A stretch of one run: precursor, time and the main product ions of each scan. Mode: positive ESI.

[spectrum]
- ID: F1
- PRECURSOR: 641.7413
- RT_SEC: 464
# m/e rel_int
89.058 42
133.084 60
144.076 27
177.111 83
188.108 18
210.114 36
336.260 17
358.266 23
634.077 38
634.407 18
634.742 20
639.752 89
640.080 79
641.735 999

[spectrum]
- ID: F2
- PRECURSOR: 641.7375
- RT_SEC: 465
# m/e rel_int
89.057 57
133.085 31
144.078 29
166.089 26
177.111 29
210.116 28
221.137 18
336.261 19
358.270 18
634.071 26
634.411 27
639.749 94
640.083 77
641.737 999

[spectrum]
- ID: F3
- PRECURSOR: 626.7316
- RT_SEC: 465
# m/e rel_int
89.057 50
133.084 59
166.090 25
168.106 17
177.112 49
188.102 48
221.139 24
232.129 27
619.402 21
619.732 27
623.031 63
624.033 32
625.072 98
626.727 999

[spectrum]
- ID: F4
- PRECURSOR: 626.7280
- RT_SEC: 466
# m/e rel_int
89.057 43
133.084 48
166.089 32
177.110 42
188.102 32
210.117 14
232.129 27
254.140 16
619.400 14
619.734 21
623.028 54
624.032 37
625.072 102
626.727 999

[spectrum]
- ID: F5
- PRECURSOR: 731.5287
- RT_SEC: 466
# m/e rel_int
728.566 7
729.454 7
729.515 12
731.528 999

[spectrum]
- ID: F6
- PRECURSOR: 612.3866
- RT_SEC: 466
# m/e rel_int
89.057 63
133.085 56
166.090 23
177.110 38
188.103 21
210.118 20
232.129 22
254.142 22
425.338 26
604.724 33
605.058 38
610.398 85
610.733 81
612.386 999

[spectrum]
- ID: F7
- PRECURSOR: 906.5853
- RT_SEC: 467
# m/e rel_int
89.057 18
133.085 26
144.074 17
177.113 11
221.136 13
265.165 9
873.591 13
874.093 9
895.589 10
896.089 9
902.642 8
904.104 124
904.609 114
906.584 999

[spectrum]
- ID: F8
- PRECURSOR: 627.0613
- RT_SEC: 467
# m/e rel_int
89.057 40
133.083 29
144.075 42
166.089 32
177.111 51
188.102 38
254.141 33
309.172 27
358.270 33
604.729 28
624.032 89
625.067 117
625.408 58
627.062 999

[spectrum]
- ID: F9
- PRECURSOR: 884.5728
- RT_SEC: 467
# m/e rel_int
89.057 18
133.083 13
177.111 16
221.140 8
265.162 7
385.366 6
851.564 9
852.065 6
874.079 8
880.608 30
881.602 18
882.091 120
882.597 131
884.571 999

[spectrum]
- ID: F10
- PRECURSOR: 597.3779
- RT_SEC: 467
# m/e rel_int
89.058 58
133.083 66
144.076 21
166.089 36
177.114 30
188.102 26
210.117 17
221.139 26
254.143 17
377.213 23
590.043 24
590.386 32
595.725 64
597.375 999

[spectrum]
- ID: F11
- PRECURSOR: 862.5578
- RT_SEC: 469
# m/e rel_int
89.057 14
133.084 18
177.113 12
221.136 6
265.163 6
311.296 19
312.297 21
829.557 11
830.051 12
858.621 8
859.610 6
860.078 96
860.580 135
862.556 999

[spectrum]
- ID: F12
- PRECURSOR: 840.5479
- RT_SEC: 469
# m/e rel_int
89.058 22
124.078 8
133.084 26
177.113 13
221.135 12
243.152 7
309.190 7
341.340 8
830.045 8
836.582 66
837.583 24
838.064 99
838.569 129
840.544 999

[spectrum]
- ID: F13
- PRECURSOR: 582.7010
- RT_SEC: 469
# m/e rel_int
89.057 58
133.084 70
144.074 22
166.089 20
177.109 32
188.103 24
221.118 21
235.791 19
323.843 19
358.268 19
575.377 23
575.713 28
581.039 40
582.699 999

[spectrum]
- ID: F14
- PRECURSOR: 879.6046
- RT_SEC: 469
# m/e rel_int
133.086 6
311.295 13
312.296 10
397.329 7
441.356 5
595.329 8
851.565 7
852.065 9
875.662 6
876.652 5
877.584 10
879.604 999

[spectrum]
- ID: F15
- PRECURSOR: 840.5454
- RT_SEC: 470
# m/e rel_int
89.057 9
133.085 15
177.111 9
221.139 8
807.540 13
808.046 11
808.550 6
836.582 186
837.586 85
838.067 137
838.571 142
840.546 999

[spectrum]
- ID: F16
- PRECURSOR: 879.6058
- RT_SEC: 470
# m/e rel_int
311.295 9
312.298 13
397.333 9
595.331 10
796.522 11
797.025 11
797.513 9
875.655 11
876.654 7
877.638 7
879.606 999

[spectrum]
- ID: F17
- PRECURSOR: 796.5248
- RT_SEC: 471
# m/e rel_int
89.058 36
133.085 42
177.111 28
199.124 8
221.138 21
243.149 11
265.163 15
341.339 9
385.368 8
792.557 163
793.557 84
794.038 101
794.543 100
796.518 999

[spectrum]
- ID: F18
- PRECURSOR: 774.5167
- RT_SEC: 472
# m/e rel_int
87.041 146
89.057 426
133.085 589
177.111 507
199.124 172
221.139 407
243.151 220
265.165 164
309.190 110
311.294 268
312.298 239
341.343 128
772.025 999
772.528 978

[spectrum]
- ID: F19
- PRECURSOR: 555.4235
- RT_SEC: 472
# m/e rel_int
113.067 10
130.095 16
133.083 12
177.109 16
396.363 15
397.358 16
553.350 227
553.684 200
555.423 999

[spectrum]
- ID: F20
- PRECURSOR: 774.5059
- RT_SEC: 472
# m/e rel_int
89.057 19
133.084 26
177.111 28
199.125 11
221.138 18
243.151 7
265.164 13
311.292 15
312.298 14
763.512 13
764.013 11
772.026 159
772.527 143
774.504 999

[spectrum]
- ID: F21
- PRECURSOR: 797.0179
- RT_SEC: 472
# m/e rel_int
89.057 24
133.084 24
177.111 18
254.142 10
265.165 11
763.524 16
764.009 15
785.523 10
792.557 67
793.556 219
794.039 124
794.546 145
795.045 56
797.018 999

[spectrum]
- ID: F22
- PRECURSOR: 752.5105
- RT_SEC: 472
# m/e rel_int
89.057 240
117.089 54
124.080 41
133.084 255
155.098 57
177.112 208
199.125 76
221.139 119
243.149 78
265.167 77
748.529 999
749.531 708
750.013 354
750.521 383

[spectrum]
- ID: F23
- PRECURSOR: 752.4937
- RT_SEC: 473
# m/e rel_int
89.057 27
133.085 29
177.111 32
199.126 17
221.138 29
243.150 15
265.164 15
741.498 10
741.998 10
748.528 212
749.531 146
750.013 142
750.516 146
752.490 999

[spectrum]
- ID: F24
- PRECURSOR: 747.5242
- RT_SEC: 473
# m/e rel_int
89.056 7
133.085 14
177.112 8
312.297 6
463.252 10
741.496 6
742.007 6
747.524 999

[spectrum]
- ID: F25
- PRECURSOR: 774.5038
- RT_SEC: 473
# m/e rel_int
89.057 21
133.084 21
177.110 13
221.136 8
265.162 8
276.155 7
741.500 15
742.003 15
742.504 13
763.514 12
764.013 8
772.026 115
772.527 113
774.504 999

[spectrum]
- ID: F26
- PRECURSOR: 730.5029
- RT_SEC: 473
# m/e rel_int
89.057 895
124.080 205
133.084 956
177.112 999
199.124 324
221.137 515
243.151 474
265.164 363
309.189 180
311.296 286
312.298 355
728.000 841
728.500 680
729.000 345

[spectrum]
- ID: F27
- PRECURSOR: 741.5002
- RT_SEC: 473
# m/e rel_int
89.057 593
117.089 160
133.084 620
177.111 503
188.102 167
210.116 260
232.128 284
254.142 245
276.156 157
311.295 999
312.298 226
358.269 184
377.213 153
741.501 415

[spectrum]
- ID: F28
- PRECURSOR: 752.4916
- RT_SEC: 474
# m/e rel_int
89.057 15
133.085 15
177.112 15
221.138 11
243.150 7
719.484 10
719.990 13
741.498 14
742.002 13
748.528 105
749.531 63
750.013 157
750.517 130
752.491 999

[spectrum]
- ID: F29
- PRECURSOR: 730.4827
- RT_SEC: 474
# m/e rel_int
89.058 38
133.085 36
155.098 12
177.111 39
199.124 10
221.138 20
243.151 12
265.166 13
311.296 8
312.297 8
719.486 15
728.000 95
728.502 84
730.478 999

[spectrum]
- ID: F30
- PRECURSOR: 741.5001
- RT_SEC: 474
# m/e rel_int
89.057 707
133.084 794
166.089 229
177.111 581
188.103 210
254.143 285
311.296 999
312.299 242
336.258 220
358.270 240
380.285 191
738.467 368
738.965 340
741.500 424

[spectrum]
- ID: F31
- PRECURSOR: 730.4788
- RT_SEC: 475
# m/e rel_int
89.057 16
133.085 23
177.111 16
199.128 8
221.138 14
243.153 7
265.165 7
697.973 7
719.488 13
719.985 11
720.490 8
727.999 129
728.501 100
730.478 999

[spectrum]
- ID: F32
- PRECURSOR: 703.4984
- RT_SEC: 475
# m/e rel_int
89.057 14
133.085 14
177.111 11
312.300 6
419.223 11
697.475 8
703.498 999

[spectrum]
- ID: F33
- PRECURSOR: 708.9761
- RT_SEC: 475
# m/e rel_int
87.041 14
89.058 61
133.085 65
177.112 57
199.125 21
221.139 41
243.153 27
265.166 24
697.477 14
705.504 128
705.986 97
706.490 114
706.990 34
708.966 999

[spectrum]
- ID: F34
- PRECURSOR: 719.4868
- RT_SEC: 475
# m/e rel_int
89.058 999
133.084 815
177.110 680
188.102 325
232.129 357
254.142 585
276.154 324
298.167 292
336.257 325
341.342 282
358.270 307
593.346 277
716.450 474
719.486 834

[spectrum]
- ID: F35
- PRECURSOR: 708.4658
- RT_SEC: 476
# m/e rel_int
89.058 17
133.084 25
177.112 25
199.125 11
221.137 17
243.151 13
265.164 9
697.475 14
697.975 14
704.500 22
705.504 29
705.987 129
706.489 104
708.465 999

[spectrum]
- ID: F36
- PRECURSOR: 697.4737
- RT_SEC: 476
# m/e rel_int
89.058 963
133.084 999
166.089 344
177.112 540
188.102 344
210.116 468
232.131 502
254.144 384
276.154 377
311.295 853
336.255 319
358.268 386
571.335 337
697.475 857

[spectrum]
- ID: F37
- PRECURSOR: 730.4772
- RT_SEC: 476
# m/e rel_int
89.058 30
133.084 23
144.076 16
177.115 14
221.140 13
358.268 10
697.472 38
697.974 30
698.475 13
719.488 14
719.991 12
727.998 112
728.501 102
730.477 999

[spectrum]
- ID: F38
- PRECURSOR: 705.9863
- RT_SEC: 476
# m/e rel_int
89.058 68
133.084 91
177.112 59
221.139 48
243.151 34
675.965 42
697.473 61
697.976 64
703.498 999
705.986 421

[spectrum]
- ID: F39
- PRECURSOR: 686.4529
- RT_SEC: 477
# m/e rel_int
89.057 30
133.085 35
177.112 36
199.125 13
221.139 27
243.150 14
265.167 11
341.342 8
675.461 16
675.963 17
676.465 7
683.973 120
684.476 89
686.451 999

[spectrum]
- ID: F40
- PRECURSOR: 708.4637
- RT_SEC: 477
# m/e rel_int
89.058 25
133.085 31
144.076 12
177.112 19
675.463 16
675.962 17
676.467 10
697.475 17
697.973 15
704.502 12
705.503 9
705.987 117
706.487 95
708.465 999

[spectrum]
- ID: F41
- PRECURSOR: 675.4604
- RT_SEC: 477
# m/e rel_int
89.058 999
133.085 990
144.075 269
166.089 411
177.110 686
188.103 396
210.117 359
232.129 644
254.143 580
276.154 480
358.270 371
380.283 266
549.317 322
675.458 672

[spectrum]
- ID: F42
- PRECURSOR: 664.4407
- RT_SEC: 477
# m/e rel_int
89.057 36
133.085 37
155.099 9
177.111 35
199.125 12
221.138 18
243.151 11
265.165 11
653.448 14
653.951 12
661.479 10
661.960 77
662.463 68
664.438 999

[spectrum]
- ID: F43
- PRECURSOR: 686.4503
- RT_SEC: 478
# m/e rel_int
89.057 26
133.084 17
144.076 9
177.110 18
221.139 8
232.130 7
358.267 7
653.448 12
654.449 6
675.460 16
675.965 12
683.972 71
684.475 61
686.451 999

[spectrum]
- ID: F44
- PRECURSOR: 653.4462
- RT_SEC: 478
# m/e rel_int
89.057 999
133.085 993
144.076 318
166.089 407
177.111 628
188.103 654
210.117 520
232.129 681
254.142 569
276.155 341
336.257 316
358.271 391
527.308 351
653.445 616

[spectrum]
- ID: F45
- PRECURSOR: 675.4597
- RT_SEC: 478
# m/e rel_int
89.058 999
133.084 950
166.088 390
177.111 668
188.103 403
210.115 318
232.129 373
254.141 360
276.155 303
341.340 262
672.427 396
672.931 332
673.425 266
675.462 703

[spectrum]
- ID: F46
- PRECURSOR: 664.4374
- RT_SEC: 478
# m/e rel_int
89.057 18
133.084 23
177.111 17
221.139 12
243.150 5
254.141 6
265.167 7
631.433 7
631.934 7
653.448 23
653.948 16
661.960 114
662.461 80
664.437 999

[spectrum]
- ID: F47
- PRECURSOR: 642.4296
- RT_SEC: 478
# m/e rel_int
89.058 41
117.090 8
133.084 37
155.099 10
177.111 39
199.125 14
221.138 20
243.151 16
265.165 11
631.432 14
631.935 15
639.947 51
640.448 45
642.424 999

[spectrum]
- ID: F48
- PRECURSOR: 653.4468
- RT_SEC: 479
# m/e rel_int
85.099 221
89.057 741
133.084 999
166.088 227
177.111 436
188.103 426
210.116 296
221.136 221
232.129 445
254.144 396
276.155 338
527.305 296
650.413 290
653.447 426

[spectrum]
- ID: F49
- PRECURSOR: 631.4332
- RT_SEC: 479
# m/e rel_int
89.057 999
133.085 944
144.076 332
166.088 479
177.111 600
188.102 471
210.115 380
232.131 627
254.144 384
276.154 231
341.340 208
377.216 314
505.293 242
631.432 455

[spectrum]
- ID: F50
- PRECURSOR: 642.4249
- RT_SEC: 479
# m/e rel_int
89.058 19
133.084 20
155.099 8
177.111 23
199.124 13
221.137 13
243.153 7
265.166 6
631.434 28
631.936 15
632.436 7
639.947 88
640.449 64
642.424 999

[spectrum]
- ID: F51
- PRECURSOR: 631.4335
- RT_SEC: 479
# m/e rel_int
89.057 979
133.084 999
144.076 357
166.089 372
177.111 519
188.102 442
210.116 444
232.128 645
254.141 540
276.155 285
336.259 402
377.212 233
505.293 407
631.432 594

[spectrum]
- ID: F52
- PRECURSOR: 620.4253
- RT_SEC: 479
# m/e rel_int
89.057 807
133.085 990
155.098 324
177.112 999
199.124 334
221.138 562
265.164 231
477.987 228
540.006 553
558.014 226
609.417 329
609.923 278
617.933 945
618.435 917

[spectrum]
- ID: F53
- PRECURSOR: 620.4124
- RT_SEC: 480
# m/e rel_int
89.057 26
133.084 27
155.098 9
177.112 31
199.125 10
221.138 14
243.153 10
483.278 8
540.006 13
609.420 23
609.923 21
617.933 67
618.436 60
620.411 999

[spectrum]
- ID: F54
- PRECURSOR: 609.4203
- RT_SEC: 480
# m/e rel_int
89.057 999
133.085 693
144.075 221
166.090 472
177.113 410
188.103 542
210.115 392
232.128 307
254.143 353
276.155 263
336.258 188
358.272 233
483.279 226
609.422 299

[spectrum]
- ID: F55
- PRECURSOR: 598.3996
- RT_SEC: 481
# m/e rel_int
89.057 34
133.085 37
155.098 12
177.112 44
188.101 8
199.125 19
221.137 20
232.130 8
243.151 13
587.408 23
587.909 18
595.921 50
596.422 41
598.397 999

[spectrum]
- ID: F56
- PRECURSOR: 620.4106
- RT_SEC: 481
# m/e rel_int
89.057 15
133.085 16
177.111 17
331.954 9
393.971 10
475.992 12
477.988 12
540.006 28
558.013 12
609.424 17
609.918 15
617.933 52
618.434 38
620.411 999

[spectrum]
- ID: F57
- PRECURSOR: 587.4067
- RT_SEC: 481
# m/e rel_int
85.099 265
89.057 999
133.085 694
144.076 416
166.089 597
177.111 490
188.103 617
210.116 436
232.129 511
254.142 328
336.256 231
461.263 324
461.767 259
587.410 451

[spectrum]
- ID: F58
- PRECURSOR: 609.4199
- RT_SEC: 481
# m/e rel_int
89.058 999
133.084 782
166.088 360
177.112 742
188.102 528
210.116 497
232.129 672
254.143 501
336.259 400
483.279 365
606.384 586
606.885 369
607.390 331
609.422 503

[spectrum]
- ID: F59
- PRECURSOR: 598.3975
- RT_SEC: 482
# m/e rel_int
89.058 15
133.084 18
166.089 7
177.112 16
188.102 7
210.116 9
221.138 7
461.265 7
587.406 31
587.909 18
588.409 8
595.920 53
596.420 37
598.398 999

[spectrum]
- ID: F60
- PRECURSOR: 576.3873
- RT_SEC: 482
# m/e rel_int
89.057 49
124.080 8
133.084 47
155.098 19
177.111 42
199.125 23
221.139 21
243.150 12
439.253 9
565.393 24
565.895 19
573.906 24
574.405 21
576.384 999
